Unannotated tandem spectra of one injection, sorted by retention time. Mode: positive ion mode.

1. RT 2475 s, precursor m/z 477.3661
Tall (40-100%) | 459.4436; 460.5111
Medium (10-40%) | 417.1758; 419.6920
Short (0-10%) | 123.1304; 151.1284; 219.1755; 239.2992; 247.2895; 251.1913; 267.2044; 277.3179; 283.2518; 318.3155; 323.3216; 347.4017; 351.3194; 375.9422; 377.4655; 379.4418; 392.1855; 393.2000; 405.3969; 406.3243; 413.4244; 418.3763; 420.4321; 421.4243; 423.5075; 431.3867; 432.4068; 433.3967; 434.3331; 435.5111; 445.4867; 461.4232

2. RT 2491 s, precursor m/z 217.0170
Tall (40-100%) | 155.0821; 157.0413; 173.1073; 199.1729
Medium (10-40%) | 147.1516; 175.1352; 176.0129
Short (0-10%) | 111.1196; 113.9822; 117.1043; 119.1436; 129.0398; 135.0913; 143.1168; 157.9542; 159.2029; 161.1573; 174.0295; 189.1140; 200.1446

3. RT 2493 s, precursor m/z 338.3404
Tall (40-100%) | 321.2768
Medium (10-40%) | 226.1555; 240.2651; 254.2894; 268.2130; 282.2545; 303.2885; 320.3123
Short (0-10%) | 83.0587; 97.0643; 111.0835; 114.1098; 121.0721; 123.0703; 128.0328; 134.9729; 142.1365; 149.1813; 163.1218; 170.1394; 177.1192; 181.2004; 184.1898; 198.1087; 207.0732; 212.1711; 223.2691; 253.0562; 265.1494; 278.2578; 292.3273; 302.2315

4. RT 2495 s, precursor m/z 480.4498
Tall (40-100%) | 462.4253; 463.4001
Medium (10-40%) | 406.3984; 420.2967; 435.4589
Short (0-10%) | 140.1299; 251.1893; 267.2927; 282.3026; 309.2821; 324.2910; 339.3692; 341.2269; 352.4228; 361.3460; 369.2011; 380.3594; 381.2833; 383.2406; 394.9432; 395.9989; 407.3604; 408.4292; 417.2332; 419.0587; 421.4444; 423.2417; 424.2562; 425.1330; 434.3113; 437.3797; 438.2993; 444.4355; 445.4695; 452.3941; 461.4681

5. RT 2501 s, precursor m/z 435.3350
Tall (40-100%) | 417.4041
Medium (10-40%) | 85.1001; 127.0060; 128.1453; 141.0045; 142.0284; 276.2721; 277.2184; 290.1638; 291.1103; 294.1531; 295.1789; 308.2749; 309.2735; 322.9271; 377.3683; 418.3433
Short (0-10%) | 86.0156; 99.1093; 100.0086; 123.0508; 129.0687; 143.1246; 151.0627; 171.1281; 275.1674; 289.1645; 293.1393; 307.2042; 321.0702; 351.2253; 375.2997; 391.1830; 393.4166; 399.4536; 416.7901

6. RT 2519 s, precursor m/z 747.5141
Tall (40-100%) | 184.0731
Medium (10-40%) | 185.0765
Short (0-10%) | 240.9806; 269.1931; 406.4350; 463.2180; 578.8224; 589.4624; 623.4896; 652.1124

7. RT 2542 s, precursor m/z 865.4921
Tall (40-100%) | 463.2194; 509.2079
Medium (10-40%) | 510.2222
Short (0-10%) | 464.2211; 481.2584; 527.2725; 847.5042; 848.5779

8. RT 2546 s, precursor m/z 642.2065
Tall (40-100%) | 355.1183; 371.1216; 593.1788
Medium (10-40%) | 223.0293; 445.1508; 607.2189
Short (0-10%) | 207.0674; 429.1814; 577.1162; 592.0870; 623.9992; 624.7205; 625.6557

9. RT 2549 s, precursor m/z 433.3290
Tall (40-100%) | 85.0537; 127.0267; 141.0288; 275.0678; 289.1347
Medium (10-40%) | 99.0288; 148.9485; 293.1339; 307.1670
Short (0-10%) | 286.9861; 320.9662; 415.4111

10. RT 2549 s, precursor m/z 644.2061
Tall (40-100%) | 237.0784; 239.0747; 293.9221; 294.9261; 355.0699; 357.0684; 359.3190; 427.4305; 501.2479; 528.4690; 547.0035; 555.9483; 621.7079
Medium (10-40%) | 127.8901

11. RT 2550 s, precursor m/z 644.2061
Tall (40-100%) | 595.1296
Medium (10-40%) | 354.9883; 356.1712; 357.0728; 371.1122; 372.1354; 373.0930; 447.0717; 609.0698
Short (0-10%) | 223.0436; 223.9204; 225.0381; 445.1234; 446.1370; 579.1378; 586.6057; 592.8374; 594.2189; 625.5671; 626.6465; 627.5939

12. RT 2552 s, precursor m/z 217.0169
Tall (40-100%) | 155.0129; 157.0223; 172.9879; 199.0604
Medium (10-40%) | 111.1009; 175.0328; 175.9549
Short (0-10%) | 113.9662; 115.0449; 125.0449; 129.0190; 132.9798; 142.9337; 145.9891; 147.0538; 157.9797; 161.0780; 198.0349; 200.0831

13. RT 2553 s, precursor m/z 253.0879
Tall (40-100%) | 193.0765; 195.0499; 211.0627; 235.1817
Medium (10-40%) | 59.0853; 178.1368; 196.2287; 207.1147; 225.1993; 236.1934
Short (0-10%) | 81.1066; 97.0552; 109.1164; 111.0692; 113.1164; 123.0348; 129.0013; 137.0717; 141.0652; 147.0517; 151.1317; 159.1059; 165.1914; 167.1639; 169.0416; 170.0256; 175.0634; 177.1161; 179.0858; 183.0981; 189.1748; 194.1916; 197.1582; 212.0982

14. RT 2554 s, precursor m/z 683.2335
Tall (40-100%) | 264.2682; 265.2715
Medium (10-40%) | 184.0731; 252.2675; 282.2794
Short (0-10%) | 221.0846; 253.2715; 256.2614; 266.2746; 283.2816; 341.0168; 355.0677; 359.0271; 491.5051; 503.4994; 505.5151; 521.5117; 683.2345

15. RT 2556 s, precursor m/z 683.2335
Tall (40-100%) | 264.2440; 265.2457; 429.0788; 521.5644; 667.5572
Medium (10-40%) | 355.1454; 491.5468; 502.5824; 505.5302; 520.7342; 522.5623; 625.7044; 665.7432; 666.6823
Short (0-10%) | 184.0343; 252.2637; 256.2446; 257.2596; 282.3383; 341.2172; 370.8861; 385.3528; 439.3997; 445.3502; 467.5258; 519.8342; 543.5421; 585.5810; 590.6744; 599.5879; 623.7627; 624.5061; 626.4703; 628.3663; 641.0347; 647.6348

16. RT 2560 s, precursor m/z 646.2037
Tall (40-100%) | 596.9821
Medium (10-40%) | 357.1622; 358.0996; 359.0493; 371.1333; 373.0848; 374.1093; 375.1625; 449.1723; 611.1763; 627.7796; 628.6154; 629.5671
Short (0-10%) | 209.0385; 341.2844; 355.1336; 356.1805; 372.1833; 446.2710; 447.0794; 448.2177; 484.4263; 533.5016; 534.4890; 546.4146; 572.6741; 581.3083; 583.6122; 586.3683; 587.9708; 588.6097; 590.5477; 595.3405; 599.5698; 602.3464; 614.6493

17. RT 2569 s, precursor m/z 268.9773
Tall (40-100%) | 233.1992; 251.2333
Medium (10-40%) | 187.0571; 234.1839; 252.2698
Short (0-10%) | 95.1159; 97.0739; 111.1074; 114.0931; 123.1190; 149.1034; 151.1802; 156.1110; 198.1621; 209.1489; 212.2455; 223.1932; 227.2295; 250.2915

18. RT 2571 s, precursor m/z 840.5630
Tall (40-100%) | 437.2839; 511.2982; 655.6837
Medium (10-40%) | 463.2236; 485.3156; 641.6285; 753.6755; 755.5966; 781.7288; 782.8298; 804.8998; 822.6448; 823.5576
Short (0-10%) | 207.9638; 331.0024; 382.2723; 435.2895; 438.4329; 455.3723; 461.4520; 482.7197; 483.8174; 503.3777; 509.3220; 510.2274; 599.3329; 604.3307; 633.7169; 694.6060; 720.5375; 754.8700; 770.5783; 784.0234; 796.9880; 806.6804; 808.7717

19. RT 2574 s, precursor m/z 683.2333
Tall (40-100%) | 264.3152; 364.2040; 502.6146; 664.7968; 665.7543
Medium (10-40%) | 184.1134; 186.0002; 256.2784; 320.3555; 365.4072; 370.7509; 488.8681; 503.6674; 520.6483; 521.7011; 558.7298; 563.4474; 571.6628; 599.5856; 607.6615; 622.7462; 623.6274; 624.4237; 625.5529; 627.2245; 629.2245; 639.1952; 666.6371; 674.1390
Short (0-10%) | 319.2190; 339.1675; 505.6720; 565.6472; 585.6038; 608.7682; 653.3824

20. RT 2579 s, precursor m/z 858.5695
Tall (40-100%) | 503.3015; 659.7312; 673.6272; 771.6357; 799.6424; 840.6807
Medium (10-40%) | 184.0681; 502.2459; 516.5993; 534.5560; 598.6630; 695.5419; 709.4774; 712.5596; 728.5530; 772.5135; 795.8680; 800.5358; 802.5618; 815.6179; 824.1102; 841.6666
Short (0-10%) | 274.1427; 329.2422; 414.1965; 467.4578; 485.4279; 497.2210; 500.4088; 530.4124; 613.3796; 617.6674; 640.3922; 696.8546; 770.2805; 788.5755

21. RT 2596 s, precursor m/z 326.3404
Tall (40-100%) | 251.0984; 308.3145; 309.2249
Medium (10-40%) | 136.0070; 174.9653; 244.9713; 266.0840; 267.1675; 268.1400; 280.1314; 284.1911; 285.0497; 290.2595; 298.2629
Short (0-10%) | 85.1140; 88.0650; 125.1684; 152.0861; 177.0623; 179.0497; 183.1311; 184.1817; 207.2379; 214.2339; 227.0949; 233.2128; 240.9993; 244.0380; 252.1202; 254.2693; 269.0327; 271.2496; 283.1508; 291.2864; 295.2375; 299.1186

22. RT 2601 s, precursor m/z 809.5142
Tall (40-100%) | 184.0730
Medium (10-40%) | 185.0769
Short (0-10%) | 109.0146; 110.0110; 114.9788; 133.0188; 146.9818; 153.0103; 167.9799; 169.9972; 344.2632; 624.4896; 645.6423; 767.4619

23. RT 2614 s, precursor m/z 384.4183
Tall (40-100%) | 212.1865; 366.4121
Medium (10-40%) | 367.4285
Short (0-10%) | 102.9911; 175.1785; 184.0786; 213.1378; 216.2767; 240.2959; 311.3361; 323.3891; 324.2779; 337.3929; 354.3777; 356.4398

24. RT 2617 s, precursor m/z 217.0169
Tall (40-100%) | 154.9463; 157.0928; 173.0698; 199.0886
Medium (10-40%) | 147.1022; 176.0406
Short (0-10%) | 107.1077; 111.0327; 114.0965; 115.0639; 121.0738; 125.0381; 129.1366; 133.0844; 135.0881; 141.1335; 158.0520; 161.1028; 175.0491; 189.0605; 198.1682; 200.0259

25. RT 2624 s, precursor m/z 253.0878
Tall (40-100%) | 193.0368; 195.0553; 211.0272; 235.1038
Medium (10-40%) | 59.0678; 138.1385; 196.1515; 236.2481
Short (0-10%) | 97.1023; 109.0487; 119.1505; 123.0484; 127.0975; 135.0126; 141.1399; 151.1116; 153.0163; 155.0616; 156.0456; 167.0275; 168.9977; 175.0159; 177.0439; 178.1772; 179.1040; 183.1290; 189.1697; 192.0981; 194.1974; 197.1424; 207.2572; 209.2172; 211.9280; 217.1929; 221.2611; 225.1881

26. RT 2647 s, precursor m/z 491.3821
Tall (40-100%) | 473.4496
Medium (10-40%) | 154.9855; 431.4398; 455.3538
Short (0-10%) | 109.1112; 123.0812; 165.0786; 207.1547; 264.2733; 289.2883; 319.2746; 323.3470; 337.3591; 341.3681; 347.2883; 350.3635; 373.9228; 401.4140; 403.4242; 406.8208; 409.1744; 417.4464; 418.1793; 419.4284; 429.4489; 434.5248; 435.5283; 445.4966; 446.4084; 448.6664; 449.4654; 450.1218; 463.5557; 469.9685; 474.4170; 482.7179

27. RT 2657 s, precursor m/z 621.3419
Tall (40-100%) | 415.2065; 565.3157
Medium (10-40%) | 225.0819; 229.0153; 239.0343; 337.2221; 509.2523
Short (0-10%) | 161.0955; 172.9990; 215.1705; 241.2403; 255.2479; 271.2018; 275.0735; 279.2145; 281.2361; 295.1084; 335.1653; 351.3210; 416.2446; 433.2083; 453.1585; 561.3946; 563.6443; 566.3606; 603.6416; 604.6555

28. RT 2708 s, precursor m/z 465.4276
Tall (40-100%) | 375.4077; 393.4108
Medium (10-40%) | 411.4095
Short (0-10%) | 111.0438; 125.0553; 253.1814; 267.2307; 283.2958; 295.2670; 297.2936; 309.2763; 357.4120; 391.3911; 447.4918

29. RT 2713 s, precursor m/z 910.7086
Tall (40-100%) | 650.5769; 892.6732
Medium (10-40%) | 343.1039; 363.2003; 367.2866; 391.3314; 397.3934; 433.1749; 463.4338; 550.3569; 575.4644; 592.5097; 597.5848; 607.1476; 640.5337; 648.6468; 649.7108; 651.5600; 711.6370; 763.6758; 772.5956; 789.8739; 807.5933; 809.6650; 815.5634; 823.6382; 826.8876; 836.9446; 850.7111; 852.6761; 854.5236; 866.3466; 874.7365; 881.6266; 893.7891; 902.4264

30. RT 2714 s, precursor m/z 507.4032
Tall (40-100%) | 489.4899
Medium (10-40%) | 447.4344; 471.5378; 490.5644
Short (0-10%) | 225.1805; 241.0559; 253.1608; 409.3460; 425.2488; 429.1457; 434.4357; 435.4929; 445.4875; 448.4933; 449.3486; 450.0902; 488.6777; 498.8089

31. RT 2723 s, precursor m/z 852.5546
Tall (40-100%) | 184.1296; 765.6318; 834.7148
Medium (10-40%) | 653.7665; 764.2865; 766.7529; 792.6548; 793.8125; 816.6989
Short (0-10%) | 287.0552; 311.1512; 451.3348; 467.4541; 469.4747; 470.5108; 524.3358; 528.4818; 548.4804; 568.3038; 667.6198; 680.5132; 683.5081; 685.3505; 686.4041; 710.8383; 717.6638; 727.8568; 732.6282; 735.9567; 777.3110; 809.7275; 810.7560; 818.8537; 822.5111; 835.7349; 840.2070

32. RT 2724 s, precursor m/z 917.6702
Tall (40-100%) | 469.3277; 470.3307; 471.3339
Short (0-10%) | 186.9556; 236.0171; 236.1071; 265.9960; 326.2144; 326.2357; 326.3775; 329.1742; 391.9016; 494.1985; 588.2850; 742.8657; 807.7341; 830.5778; 887.2344

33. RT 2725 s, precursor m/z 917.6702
Tall (40-100%) | 469.3577; 470.3671; 471.3609

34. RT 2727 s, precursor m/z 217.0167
Tall (40-100%) | 157.1269; 199.1768
Medium (10-40%) | 155.0170; 173.0205
Short (0-10%) | 83.0696; 111.0274; 114.0298; 114.9939; 119.1269; 129.0247; 135.0724; 158.0423; 160.1278; 161.1686; 171.1682; 174.9630; 175.9168; 189.1044; 198.1621; 200.0347

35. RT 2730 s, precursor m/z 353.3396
Tall (40-100%) | 299.2938; 353.3372
Medium (10-40%) | 95.0851; 97.1007; 109.1009; 123.1166; 281.2832
Short (0-10%) | 103.0751; 111.1165; 117.0910; 121.1009; 125.0961; 125.1323; 135.1165; 137.1323; 139.1115; 149.1324; 151.1482; 153.1272; 163.1478; 167.1429; 177.1630; 215.2009; 229.2165; 261.2577; 263.2733; 279.2675

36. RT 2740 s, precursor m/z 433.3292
Tall (40-100%) | 127.0140; 141.0341; 148.9574; 275.1035; 289.0676
Medium (10-40%) | 85.0527; 99.1074; 293.1865; 307.3035; 320.9262; 415.4156
Short (0-10%) | 289.6911; 319.1178; 322.9136; 349.4032; 375.4392; 397.4406; 405.4343; 416.3176

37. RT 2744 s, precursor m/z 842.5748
Tall (40-100%) | 184.0731; 262.2527
Medium (10-40%) | 280.2643
Short (0-10%) | 126.9015; 437.3011; 444.0244; 517.1346; 627.8204; 649.6496

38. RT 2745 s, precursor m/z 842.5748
Tall (40-100%) | 262.2289; 500.5486; 518.5444; 657.7576; 680.6226
Medium (10-40%) | 184.0124; 392.9326; 437.2961; 463.3054; 485.3196; 487.3064; 488.5930; 622.5080; 643.6877; 659.5416; 662.5852; 665.7508; 700.7619; 723.7717; 724.7911; 752.7624; 757.8222; 782.7444; 783.7077; 806.6296; 824.2017; 824.9482; 825.6533; 834.0151
Short (0-10%) | 464.0891; 469.3797; 470.3830; 614.3431; 656.6152; 695.6146; 765.6972

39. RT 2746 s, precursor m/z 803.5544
Tall (40-100%) | 219.0874; 220.0658
Medium (10-40%) | 221.0712; 785.7791; 786.5219
Short (0-10%) | 203.0625; 204.0445; 561.1417; 562.2730; 729.5688; 730.4572; 784.6734

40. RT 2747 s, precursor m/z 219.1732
Tall (40-100%) | 203.0925
Medium (10-40%) | 123.0941; 135.1253; 149.0273; 163.1090; 191.1207; 201.0855
Short (0-10%) | 58.9537; 81.0197; 83.0506; 89.1053; 107.1284; 121.1376; 126.0532; 145.1138; 157.0854; 158.1202; 159.0015; 162.1177; 177.1748; 178.0150

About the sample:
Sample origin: Homo sapiens
MS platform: LTQ Orbitrap Velos
Preparation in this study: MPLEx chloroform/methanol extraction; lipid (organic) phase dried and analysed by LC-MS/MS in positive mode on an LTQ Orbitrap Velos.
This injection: time: 7 hours; treatment: MERS-CoV delta35 mutant infection; method: lipidomics, positive mode; material: Calu-3 2B4 cells
Study: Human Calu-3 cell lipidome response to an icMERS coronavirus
